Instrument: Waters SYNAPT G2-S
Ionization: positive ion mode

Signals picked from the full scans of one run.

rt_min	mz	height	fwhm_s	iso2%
13.89	201.865	5.0e2	36	-
13.89	124.977	3.3e2	32	-
13.89	152.447	2.7e2	28	-
13.89	335.855	2.6e2	25	-
13.97	142.967	2.9e3	45	-
13.97	218.867	1.5e3	45	-
13.97	303.883	1.2e3	48	-
13.97	240.392	7.1e2	28	-
13.97	145.930	6.1e2	40	-
13.97	171.419	6.1e2	20	-
13.97	174.878	5.6e2	16	-
13.97	136.464	4.9e2	36	-
13.97	373.812	4.9e2	16	-
13.97	185.894	4.8e2	36	-
13.97	246.373	3.7e2	33	-
13.97	239.354	3.7e2	20	-
13.97	102.457	2.7e2	23	-
14.02	262.857	2.9e3	45	-
14.02	135.993	1.7e3	48	-
14.02	223.907	1.7e3	60	-
14.02	201.887	1.1e3	61	-
14.02	178.910	5.3e2	32	-
14.02	392.815	4.6e2	43	-
14.02	230.870	3.9e2	23	-
14.02	153.919	3.6e2	43	-
14.02	187.405	3.5e2	53	-
14.02	235.400	3.1e2	36	-
14.02	339.832	2.9e2	25	-
14.02	226.955	2.7e2	56	-
14.02	363.789	2.5e2	41	-
14.02	219.937	2.5e2	33	-
14.02	298.855	2.2e2	40	-
14.08	172.977	1.7e3	48	-
14.08	411.756	1.3e3	44	-
14.08	237.939	1.0e3	36	-
14.08	172.862	9.8e2	45	-
14.08	260.862	6.4e2	23	-
14.08	229.883	5.9e2	35	-
14.08	196.410	5.5e2	23	-
14.08	234.943	4.8e2	48	-
14.08	169.915	2.9e2	43	-
14.08	232.868	2.8e2	45	-
14.08	122.970	2.2e2	40	-
14.08	162.938	2.1e2	36	-
14.16	191.932	1.3e3	61	-
14.16	367.827	9.2e2	32	-
14.16	408.789	5.4e2	45	-
14.16	193.940	3.9e2	25	-
14.16	409.761	3.7e2	21	-
14.16	128.951	3.0e2	40	-
14.16	355.803	2.9e2	48	-
14.16	140.971	2.2e2	23	-
14.22	168.925	6.6e2	28	-
14.22	276.885	3.8e2	23	-
14.22	183.927	3.1e2	40	-
14.22	226.891	3.0e2	20	-
14.22	383.840	2.7e2	44	-
14.22	262.357	2.6e2	36	-
14.22	234.381	2.6e2	28	-
14.22	307.941	2.0e2	32	-
14.30	279.093	7.6e2	81	-
14.30	412.756	4.9e2	33	-
14.30	190.954	4.3e2	28	-
14.30	194.928	4.2e2	48	-
14.30	301.074	3.4e2	56	-
14.30	329.848	3.2e2	25	-
14.30	248.893	2.8e2	20	-
14.35	209.942	1.3e3	68	-
14.35	309.841	4.8e2	36	-
14.35	204.949	2.5e2	48	-
14.35	209.874	1.8e2	28	-
14.43	185.924	4.2e2	32	-
14.43	110.009	3.0e2	61	-
14.43	196.889	2.7e2	28	-
14.49	273.886	4.3e2	23	-
14.55	411.799	2.5e2	28	-
14.63	271.909	2.3e2	20	-
